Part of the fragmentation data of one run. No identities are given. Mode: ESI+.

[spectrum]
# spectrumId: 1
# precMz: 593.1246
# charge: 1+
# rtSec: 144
m/z (Th),I
107.081,6
117.058,7
135.934,7
177.014,12
189.175,7
227.279,9
341.040,84
371.050,7
402.967,9
593.125,100

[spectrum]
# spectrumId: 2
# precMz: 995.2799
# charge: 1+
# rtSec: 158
m/z (Th),I
267.065,14
297.075,51
307.096,4
321.075,12
327.086,24
335.090,3
351.086,22
363.087,5
381.096,25
393.096,6
399.107,31
411.107,10
417.063,5
417.117,63
417.171,4
429.119,9
447.065,4
447.128,66
549.074,5
549.160,100
666.886,3
717.849,3

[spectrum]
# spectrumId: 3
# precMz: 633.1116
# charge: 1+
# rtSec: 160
m/z (Th),I
59.037,5
143.001,7
329.034,8
353.032,13
355.049,13
357.027,9
365.031,14
371.043,15
383.043,34
401.053,8
424.340,7
425.054,13
427.319,6
443.065,7
455.065,26
473.074,38
525.260,7
587.106,100
605.113,10

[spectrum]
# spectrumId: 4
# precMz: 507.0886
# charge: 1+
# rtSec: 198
m/z (Th),I
90.978,17
111.919,6
117.148,6
277.048,51
299.030,39
319.134,6
439.101,100
461.084,36

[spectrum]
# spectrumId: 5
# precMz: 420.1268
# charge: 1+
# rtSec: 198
m/z (Th),I
239.067,3
255.065,33
256.069,100
257.071,67
258.074,91
289.277,3
300.351,3
308.131,3
394.198,3
397.733,3
420.129,4

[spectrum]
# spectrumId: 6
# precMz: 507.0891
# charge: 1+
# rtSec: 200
m/z (Th),I
51.055,3
90.978,16
242.988,4
277.048,31
299.030,25
426.898,5
439.101,100
461.085,27
470.137,6
500.520,5

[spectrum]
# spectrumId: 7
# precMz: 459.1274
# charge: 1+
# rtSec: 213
m/z (Th),I
90.871,5
172.088,5
189.941,5
203.152,6
270.075,6
297.074,34
339.088,12
354.300,6
459.127,100

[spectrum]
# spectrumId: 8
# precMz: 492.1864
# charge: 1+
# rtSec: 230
m/z (Th),I
62.011,4
97.037,5
107.908,5
270.052,11
285.075,100
349.676,4
402.950,7
447.126,22

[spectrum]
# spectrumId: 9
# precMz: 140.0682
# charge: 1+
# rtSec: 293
m/z (Th),I
54.048,5
74.097,52
111.969,11
116.972,17
126.862,5
140.068,100

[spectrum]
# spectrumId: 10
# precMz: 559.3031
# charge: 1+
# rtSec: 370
m/z (Th),I
50.006,3
61.077,3
74.932,3
95.061,11
99.074,3
134.848,4
138.103,100
238.846,5
286.977,4
559.302,48

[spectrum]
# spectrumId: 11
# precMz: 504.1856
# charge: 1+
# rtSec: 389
m/z (Th),I
70.056,5
91.962,12
102.884,5
250.793,5
255.065,100
459.129,12

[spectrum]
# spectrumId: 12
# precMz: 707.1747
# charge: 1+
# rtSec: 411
m/z (Th),I
277.047,38
285.760,1
291.063,50
453.116,100

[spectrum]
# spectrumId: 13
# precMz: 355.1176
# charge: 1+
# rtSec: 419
m/z (Th),I
51.137,5
59.050,13
60.612,6
77.569,5
83.245,6
101.633,6
145.598,7
279.064,100
355.117,27

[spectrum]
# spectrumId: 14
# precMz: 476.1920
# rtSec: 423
m/z (Th),I
69.034,2
85.029,5
187.059,1
269.081,100
271.060,22
272.064,44
293.081,1
311.092,3
431.134,60

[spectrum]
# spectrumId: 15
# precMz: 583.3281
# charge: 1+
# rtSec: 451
m/z (Th),I
58.066,17
59.074,17
60.082,28
86.097,15
131.049,7
224.107,18
231.020,6
283.299,6
309.194,8
329.217,7
555.337,11
583.327,100

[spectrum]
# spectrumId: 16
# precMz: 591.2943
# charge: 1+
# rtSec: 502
m/z (Th),I
99.989,4
148.112,13
211.084,6
271.141,5
485.216,24
500.241,6
591.294,100

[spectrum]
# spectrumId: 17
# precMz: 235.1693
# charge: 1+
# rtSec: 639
m/z (Th),I
57.071,18
83.974,7
179.107,24
235.169,100

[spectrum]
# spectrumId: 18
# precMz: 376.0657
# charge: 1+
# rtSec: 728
m/z (Th),I
63.992,5
72.081,13
148.025,100
161.138,5
207.986,14
324.704,6

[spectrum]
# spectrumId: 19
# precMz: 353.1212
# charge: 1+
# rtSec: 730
m/z (Th),I
55.055,8
57.071,43
59.991,22
72.082,6
86.097,2
88.022,25
89.043,7
91.963,2
114.038,1
116.053,100
128.144,4
130.069,2
148.025,11
172.116,95
204.088,27
348.050,1

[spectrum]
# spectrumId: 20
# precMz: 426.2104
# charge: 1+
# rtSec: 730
m/z (Th),I
57.071,7
59.991,4
74.055,2
74.097,100
77.893,3
88.023,4
116.053,25
125.025,3
172.116,43
182.205,2
204.088,6
389.952,3
390.478,2

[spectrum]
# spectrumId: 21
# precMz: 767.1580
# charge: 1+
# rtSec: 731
m/z (Th),I
57.071,5
88.022,10
116.053,43
172.116,30
194.124,5
229.974,12
324.101,5
358.980,19
415.042,100
471.105,20

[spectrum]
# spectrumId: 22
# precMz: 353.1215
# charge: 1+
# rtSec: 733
m/z (Th),I
55.055,7
57.071,38
59.991,20
72.082,5
88.022,24
89.043,7
116.053,100
128.144,4
130.069,3
148.025,10
172.116,100
204.088,26
237.131,2

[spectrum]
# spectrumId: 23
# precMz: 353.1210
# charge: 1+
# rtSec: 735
m/z (Th),I
55.055,3
57.071,21
59.991,13
88.022,13
89.043,4
115.857,1
116.053,64
128.144,2
148.025,7
172.115,100
204.088,24

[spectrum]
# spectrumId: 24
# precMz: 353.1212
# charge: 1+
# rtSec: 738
m/z (Th),I
55.055,4
57.071,23
59.991,12
72.082,3
88.022,15
89.043,3
116.053,78
128.144,2
148.025,8
172.115,100
177.170,1
204.088,25
264.006,1
307.880,1

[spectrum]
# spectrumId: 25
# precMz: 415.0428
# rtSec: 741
m/z (Th),I
57.071,17
85.990,5
88.022,14
116.053,67
172.115,12
229.974,9
402.982,7
415.043,100

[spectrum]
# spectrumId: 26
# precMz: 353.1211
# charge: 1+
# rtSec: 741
m/z (Th),I
55.055,3
57.071,24
59.991,13
72.081,4
86.097,1
88.022,15
89.043,4
116.053,77
128.144,2
148.025,7
172.115,100
204.088,26

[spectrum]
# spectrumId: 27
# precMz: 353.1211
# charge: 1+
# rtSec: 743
m/z (Th),I
55.055,5
57.071,31
59.991,17
72.081,4
88.022,20
89.042,6
116.053,87
128.143,2
130.069,1
148.025,7
172.115,100
204.087,26

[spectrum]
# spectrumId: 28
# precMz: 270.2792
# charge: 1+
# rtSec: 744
m/z (Th),I
57.071,25
63.078,2
66.061,2
69.020,2
71.086,28
158.154,38
198.801,2
241.825,2
270.279,100

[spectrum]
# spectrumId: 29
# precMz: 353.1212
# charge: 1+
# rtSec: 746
m/z (Th),I
55.055,5
57.071,25
59.991,12
72.082,4
88.022,16
89.043,5
116.053,81
129.902,1
130.069,2
148.025,8
172.115,100
204.087,23
276.846,1
331.285,1

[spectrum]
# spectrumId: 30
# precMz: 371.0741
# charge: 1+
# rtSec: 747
m/z (Th),I
55.055,14
57.071,9
59.991,4
72.082,3
75.974,3
86.097,5
89.043,15
116.053,13
119.099,3
128.143,10
130.068,3
148.024,4
172.116,19
204.087,100
270.124,3
338.277,3

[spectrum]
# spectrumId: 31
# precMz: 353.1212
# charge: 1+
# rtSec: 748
m/z (Th),I
55.055,4
57.071,29
59.991,16
72.082,3
88.022,17
89.043,3
116.053,77
128.143,3
148.025,7
172.115,100
204.088,22

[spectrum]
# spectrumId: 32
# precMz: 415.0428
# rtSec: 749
m/z (Th),I
57.071,15
59.991,11
88.022,14
97.918,3
102.918,4
116.053,67
128.143,3
166.976,3
172.115,29
229.973,12
284.711,4
286.332,4
322.946,4
415.041,100

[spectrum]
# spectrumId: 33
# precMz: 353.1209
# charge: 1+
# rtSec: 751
m/z (Th),I
55.055,4
57.071,28
59.991,12
72.081,5
88.022,14
89.043,4
91.859,2
116.053,95
128.144,4
148.025,7
172.115,100
204.088,23

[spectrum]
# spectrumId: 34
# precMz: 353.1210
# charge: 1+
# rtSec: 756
m/z (Th),I
55.055,4
57.071,19
59.991,12
72.082,2
78.018,2
88.022,12
89.043,2
107.859,2
116.053,64
128.143,2
148.025,6
172.115,100
191.056,2
204.087,20
331.731,2

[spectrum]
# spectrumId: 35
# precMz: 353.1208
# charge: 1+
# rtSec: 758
m/z (Th),I
55.055,6
57.071,34
59.991,19
72.081,4
86.097,2
88.022,18
89.042,5
90.977,1
116.053,89
128.143,4
130.068,1
148.024,8
155.132,1
172.115,100
204.087,28

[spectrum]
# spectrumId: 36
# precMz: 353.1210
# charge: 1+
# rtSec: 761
m/z (Th),I
55.055,5
57.071,29
59.991,15
60.049,1
72.081,4
88.022,18
89.043,5
90.977,2
116.053,78
128.144,4
130.069,2
148.025,7
172.115,100
204.087,28
248.307,1

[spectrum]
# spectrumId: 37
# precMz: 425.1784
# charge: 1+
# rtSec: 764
m/z (Th),I
57.071,15
110.994,7
116.053,25
172.115,48
236.059,100
403.018,14

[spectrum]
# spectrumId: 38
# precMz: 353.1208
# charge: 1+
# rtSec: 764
m/z (Th),I
55.055,4
57.071,29
59.991,15
72.082,3
86.097,1
88.022,17
89.043,4
90.977,2
91.963,2
116.053,76
128.143,3
138.900,1
140.903,1
148.025,7
161.095,1
172.115,100
185.937,1
204.087,27
272.792,1
286.928,1

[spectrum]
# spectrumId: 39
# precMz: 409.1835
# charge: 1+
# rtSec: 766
m/z (Th),I
57.071,27
59.090,6
59.991,11
91.969,8
116.053,51
172.115,100
204.088,14

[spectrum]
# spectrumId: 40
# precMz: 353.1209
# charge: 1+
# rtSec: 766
m/z (Th),I
55.055,5
57.071,30
59.991,17
65.903,1
72.082,3
87.001,1
88.022,22
89.043,6
91.969,2
105.940,1
116.053,84
128.143,3
148.025,10
172.115,100
177.067,1
204.087,27
240.808,2

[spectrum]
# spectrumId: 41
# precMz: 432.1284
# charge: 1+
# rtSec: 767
m/z (Th),I
55.055,10
57.985,5
72.081,17
86.019,5
88.022,6
89.042,11
106.979,5
116.053,6
148.025,100
156.048,5
204.087,83
402.974,6

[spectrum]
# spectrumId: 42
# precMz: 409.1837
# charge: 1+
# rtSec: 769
m/z (Th),I
55.055,4
57.071,43
59.991,20
72.082,1
86.097,1
89.043,6
116.053,74
118.069,1
128.143,3
130.068,1
172.115,100
204.087,20

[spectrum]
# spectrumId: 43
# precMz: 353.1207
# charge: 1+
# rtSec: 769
m/z (Th),I
57.071,35
59.991,17
75.048,5
88.022,26
89.042,5
116.053,100
148.025,10
172.115,99
204.087,33

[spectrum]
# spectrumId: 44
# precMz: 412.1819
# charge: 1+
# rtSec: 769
m/z (Th),I
55.055,8
57.071,100
58.074,25
59.991,22
61.987,9
89.043,7
91.971,7
116.054,88
117.057,22
118.049,33
119.053,9
148.852,4
172.116,84
173.120,83
174.112,24
175.115,25
204.089,10
205.091,11
206.085,12
206.843,4
207.088,12
262.836,3

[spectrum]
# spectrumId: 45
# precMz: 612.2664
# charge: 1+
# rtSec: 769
m/z (Th),I
55.055,3
57.071,43
59.991,17
89.043,3
116.054,62
128.144,2
172.116,100
204.088,7
236.061,19

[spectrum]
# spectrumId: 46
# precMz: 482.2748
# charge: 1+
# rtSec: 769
m/z (Th),I
57.071,17
59.991,7
74.098,100
89.043,1
89.061,5
116.054,37
130.160,3
133.087,2
172.116,98
204.088,8
283.176,5
409.183,2

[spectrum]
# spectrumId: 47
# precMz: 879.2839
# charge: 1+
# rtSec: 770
m/z (Th),I
116.054,64
128.144,8
151.076,5
172.116,74
286.036,6
336.867,5
402.984,8
403.033,7
471.107,100
709.574,6
746.251,6
747.953,5

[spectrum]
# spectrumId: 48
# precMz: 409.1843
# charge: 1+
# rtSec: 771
m/z (Th),I
55.055,5
57.071,39
59.991,15
72.082,1
88.022,1
89.043,5
116.053,66
128.144,1
130.069,2
172.115,100
204.088,18

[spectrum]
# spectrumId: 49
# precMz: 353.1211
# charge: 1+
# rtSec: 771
m/z (Th),I
55.055,4
57.071,26
59.988,3
59.991,14
72.082,6
88.022,11
89.043,4
93.990,3
116.053,66
148.025,5
172.115,100
204.088,22
337.990,4

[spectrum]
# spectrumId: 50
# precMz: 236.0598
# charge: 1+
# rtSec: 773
m/z (Th),I
57.071,32
59.991,10
104.071,8
116.053,73
172.115,100
196.205,4
236.059,26

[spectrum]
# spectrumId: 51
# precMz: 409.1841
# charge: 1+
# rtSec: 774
m/z (Th),I
55.055,3
57.071,37
59.991,13
72.082,1
89.042,4
116.053,61
128.143,2
172.115,100
204.087,19

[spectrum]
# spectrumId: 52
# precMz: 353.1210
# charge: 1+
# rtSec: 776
m/z (Th),I
51.946,3
57.071,25
58.020,3
59.991,10
88.022,19
116.053,70
148.025,7
172.115,100
204.087,21
224.040,4
269.176,4
270.323,4

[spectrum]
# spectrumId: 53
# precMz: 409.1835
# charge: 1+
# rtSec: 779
m/z (Th),I
55.055,2
57.071,29
59.991,12
89.043,4
116.053,49
128.143,2
172.115,100
204.088,16

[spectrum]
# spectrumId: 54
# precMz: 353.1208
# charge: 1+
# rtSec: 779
m/z (Th),I
55.055,5
57.071,33
59.991,18
83.003,4
88.022,16
89.042,5
103.950,4
116.053,75
116.838,4
130.173,4
148.025,11
172.115,100
204.088,23
209.123,5
241.144,4
250.815,4

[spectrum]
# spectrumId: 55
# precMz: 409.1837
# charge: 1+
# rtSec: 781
m/z (Th),I
55.055,4
57.071,33
59.991,12
72.082,1
86.097,1
89.043,2
116.053,42
128.144,2
172.115,100
204.088,16

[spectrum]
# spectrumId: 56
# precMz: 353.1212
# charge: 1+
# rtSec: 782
m/z (Th),I
55.055,5
57.071,30
59.991,18
88.022,20
89.043,7
90.977,3
103.110,2
116.053,94
128.143,3
146.921,2
148.025,9
172.115,100
204.087,32
204.918,2
249.966,2

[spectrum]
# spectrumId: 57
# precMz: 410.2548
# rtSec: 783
m/z (Th),I
57.071,49
59.991,23
116.053,81
117.057,8
172.115,100
173.119,28
195.927,6
204.088,9
205.090,5
345.029,5
403.032,7
410.256,27

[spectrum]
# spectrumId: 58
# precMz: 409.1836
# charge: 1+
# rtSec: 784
m/z (Th),I
57.071,30
59.991,12
107.021,2
116.053,45
172.115,100
183.205,3
204.088,13

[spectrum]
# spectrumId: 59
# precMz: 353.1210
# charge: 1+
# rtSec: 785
m/z (Th),I
55.055,8
57.071,39
59.991,18
72.081,5
86.097,2
88.022,28
89.043,7
90.977,6
116.053,100
148.025,10
162.040,2
172.115,96
204.088,30

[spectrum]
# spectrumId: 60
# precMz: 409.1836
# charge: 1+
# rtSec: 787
m/z (Th),I
55.055,4
57.071,31
59.991,11
64.988,1
72.082,2
89.043,4
116.053,48
128.143,1
172.115,100
204.087,18
268.199,1
344.154,1

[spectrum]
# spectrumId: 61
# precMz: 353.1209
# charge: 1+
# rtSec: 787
m/z (Th),I
55.055,6
57.071,30
59.991,22
88.022,19
91.963,6
116.053,91
148.025,12
172.115,100
204.087,30
212.959,5
305.889,5

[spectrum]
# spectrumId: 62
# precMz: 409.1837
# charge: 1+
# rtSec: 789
m/z (Th),I
55.055,3
57.071,25
59.991,9
68.995,1
89.043,3
116.053,41
128.143,1
172.115,100
204.087,14
243.801,1
258.965,1

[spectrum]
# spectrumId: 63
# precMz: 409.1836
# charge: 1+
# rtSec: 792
m/z (Th),I
55.055,3
57.071,39
59.991,15
89.042,6
116.053,57
128.143,3
138.944,2
172.115,100
196.962,2
204.087,15
219.024,2
358.371,2
378.188,2

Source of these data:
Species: Pueraria montana var. lobata
Instrument: orbitrap Q-Exactive focus
Run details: material: root aqueous extract
Dataset: 2107 absorption Pueraria montana lobata
Keywords: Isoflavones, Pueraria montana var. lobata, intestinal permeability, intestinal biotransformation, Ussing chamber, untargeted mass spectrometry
